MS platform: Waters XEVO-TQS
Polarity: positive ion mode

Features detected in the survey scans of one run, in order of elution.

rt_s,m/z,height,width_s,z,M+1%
354,120.813,3.2e6,18,-,-
354,182.996,2.9e6,14,-,-
354,116.202,2.7e6,12,-,-
354,158.405,2.7e6,22,-,-
354,117.483,2.5e6,7,-,-
355,349.357,5.9e6,5,-,-
355,348.973,5.7e6,7,-,-
355,349.421,5.6e6,5,-,-
355,327.650,4.1e6,5,-,-
355,327.715,3.6e6,4,-,-
355,348.653,3.6e6,7,-,-
355,55.616,3.1e6,22,-,-
356,344.875,5.7e6,5,-,-
356,344.939,5.7e6,9,-,-
356,344.811,5.7e6,8,-,-
356,345.131,5.5e6,6,-,-
356,348.781,4.6e6,9,-,-
356,345.323,4.6e6,8,-,-
356,124.144,4.4e6,92,-,-
356,349.485,4.2e6,6,-,-
356,345.451,4.1e6,6,-,-
356,326.626,4.0e6,6,-,-
356,111.976,3.2e6,26,-,-
356,174.031,2.7e6,11,-,-
356,84.757,2.4e6,12,-,-
356,217.320,2.4e6,8,-,-
356,111.911,2.3e6,6,-,-
357,345.067,4.5e6,8,-,-
357,139.321,4.4e6,29,-,-
357,166.218,3.9e6,127,-,-
357,199.262,3.3e6,9,-,-
357,141.243,2.8e6,22,-,-
357,170.957,2.3e6,7,-,-
358,167.179,4.5e6,130,-,-
358,166.282,3.8e6,79,-,-
358,182.740,3.6e6,14,-,-
358,217.128,3.1e6,23,-,-
358,182.804,3.0e6,17,-,-
358,120.749,2.4e6,10,-,-
358,217.064,2.1e6,5,-,-
359,161.095,3.4e6,65,-,-
359,115.818,3.3e6,11,-,-
359,184.533,3.1e6,15,-,-
359,120.621,3.0e6,8,-,-
359,115.882,2.6e6,6,-,-
359,98.591,2.5e6,7,-,-
361,183.316,2.9e6,15,-,-
361,140.858,2.9e6,12,-,-
361,116.010,2.8e6,9,-,-
361,217.000,2.8e6,8,-,-
361,96.989,2.6e6,22,-,-
361,126.001,2.1e6,8,-,-
362,198.814,4.2e6,163,-,-
362,217.256,2.5e6,14,-,-
362,116.202,2.4e6,8,-,-
363,98.206,4.4e6,62,-,-
363,86.550,3.9e6,14,-,-
363,121.134,3.5e6,15,-,-
364,200.286,4.2e6,45,-,-
364,121.070,4.1e6,11,-,-
364,121.005,3.5e6,12,-,-
364,177.041,3.3e6,11,-,-
364,204.385,2.6e6,6,-,-
364,126.065,2.4e6,10,-,-
365,178.514,4.5e6,20,-,-
365,167.243,4.1e6,137,-,-
365,160.775,3.8e6,54,-,-
365,141.883,3.5e6,26,-,-
365,98.655,3.3e6,22,-,-
365,120.685,2.9e6,13,-,-
365,176.977,2.8e6,18,-,-
365,144.381,2.8e6,12,-,-
365,125.873,2.8e6,7,-,-
365,164.425,2.3e6,7,-,-
366,199.326,3.4e6,36,-,-
366,122.350,2.8e6,11,-,-
366,97.566,2.7e6,8,-,-
367,56.257,4.0e6,86,-,-
367,84.693,3.1e6,8,-,-
367,112.360,2.5e6,13,-,-
368,179.282,3.4e6,7,-,-
368,141.627,2.7e6,18,-,-
368,179.218,2.6e6,5,-,-
369,177.553,4.0e6,25,-,-
369,140.602,3.3e6,4,-,-
369,157.445,2.9e6,11,-,-
369,145.341,2.6e6,9,-,-
369,97.118,2.6e6,8,-,-
370,99.231,3.9e6,6,-,-
370,126.257,3.4e6,17,-,-
370,181.972,3.1e6,24,-,-
370,177.233,3.1e6,35,-,-
370,199.454,3.0e6,16,-,-
370,239.028,2.4e6,12,-,-
371,157.509,4.2e6,25,-,-
371,181.523,4.0e6,9,-,-
371,97.630,3.4e6,28,-,-
371,98.591,2.8e6,21,-,-
371,167.371,2.5e6,13,-,-
372,125.424,4.4e6,19,-,-
372,198.686,3.6e6,20,-,-
372,198.173,3.5e6,17,-,-
372,178.578,3.3e6,12,-,-
372,73.869,3.0e6,14,-,-
372,124.528,3.0e6,11,-,-
372,165.642,2.9e6,22,-,-
372,199.518,2.9e6,28,-,-
372,142.203,2.7e6,15,-,-
373,392.961,6.0e6,5,-,-
373,371.575,6.0e6,4,-,-
373,392.897,5.9e6,5,-,-
373,371.511,5.9e6,5,-,-
373,393.089,5.5e6,7,-,-
373,393.217,5.4e6,5,-,-
373,389.567,5.3e6,5,-,-
373,393.345,4.8e6,5,-,-
373,159.046,4.6e6,103,-,-
373,125.488,4.3e6,14,-,-
373,150.528,3.4e6,55,-,-
373,197.853,2.7e6,10,-,-
374,392.833,5.0e6,5,-,-
374,199.070,4.1e6,132,-,-
374,123.759,4.0e6,55,-,-
374,55.681,3.7e6,158,-,-
374,176.849,3.3e6,15,-,-
374,115.690,3.0e6,10,-,-
375,182.100,4.0e6,25,-,-
375,124.272,3.9e6,226,-,-
375,73.613,3.8e6,15,-,-
375,85.013,3.3e6,11,-,-
375,181.780,3.1e6,15,-,-
375,56.321,2.6e6,6,-,-
375,116.010,2.4e6,13,-,-
376,85.141,4.0e6,27,-,-
376,116.074,3.9e6,20,-,-
376,171.277,3.2e6,8,-,-
376,198.045,3.1e6,19,-,-
376,160.775,3.1e6,8,-,-
377,124.656,5.5e6,21,-,-
377,85.077,4.1e6,19,-,-
377,124.592,3.9e6,36,-,-
377,180.435,3.7e6,58,-,-
377,115.946,3.6e6,13,-,-
377,171.085,3.3e6,20,-,-
377,99.231,2.3e6,5,-,-
378,200.286,3.6e6,19,-,-
378,128.498,3.4e6,34,-,-
378,124.336,3.3e6,13,-,-
378,182.036,3.1e6,21,-,-
378,111.976,2.9e6,7,-,-
378,141.691,2.6e6,15,-,-
379,124.720,5.9e6,45,-,-
379,161.031,3.5e6,69,-,-
379,166.666,3.4e6,60,-,-
379,199.774,3.0e6,29,-,-
379,183.060,3.0e6,15,-,-
379,143.804,2.7e6,8,-,-
379,170.893,2.5e6,7,-,-
379,134.134,1.9e6,6,-,-
380,125.360,5.6e6,41,-,-
380,128.562,4.2e6,36,-,-
380,166.346,3.9e6,25,-,-
380,126.065,3.5e6,9,-,-
380,97.694,3.5e6,22,-,-
380,116.651,2.7e6,7,-,-
380,177.041,2.6e6,22,-,-
380,112.296,2.4e6,7,-,-
381,166.538,5.2e6,28,-,-
381,129.459,5.1e6,23,-,-
381,143.996,3.3e6,10,-,-
381,129.587,2.8e6,13,-,-
381,199.582,2.7e6,18,-,-
381,126.193,2.7e6,8,-,-
381,121.582,2.5e6,5,-,-
382,129.523,3.9e6,18,-,-
382,165.578,3.1e6,9,-,-
382,216.872,2.8e6,4,-,-
383,55.745,4.1e6,161,-,-
383,140.922,3.9e6,21,-,-
383,142.267,3.5e6,8,-,-
383,158.405,3.4e6,19,-,-
383,142.587,3.1e6,26,-,-
383,140.666,2.5e6,10,-,-
383,115.626,2.5e6,17,-,-
383,182.292,2.3e6,9,-,-
384,217.128,3.2e6,20,-,-
384,130.163,2.8e6,9,-,-
385,166.794,4.2e6,160,-,-
385,98.270,3.3e6,9,-,-
385,300.181,3.1e6,8,-,-
385,115.882,2.9e6,8,-,-
386,604.181,3.7e6,7,-,-
386,161.287,3.2e6,15,-,-
386,182.676,3.0e6,7,-,-
386,195.228,3.0e6,11,-,-
386,195.292,2.8e6,12,-,-
386,167.307,2.7e6,17,-,-
387,166.923,4.3e6,122,-,-
387,198.942,3.9e6,53,-,-
387,160.967,3.8e6,34,-,-
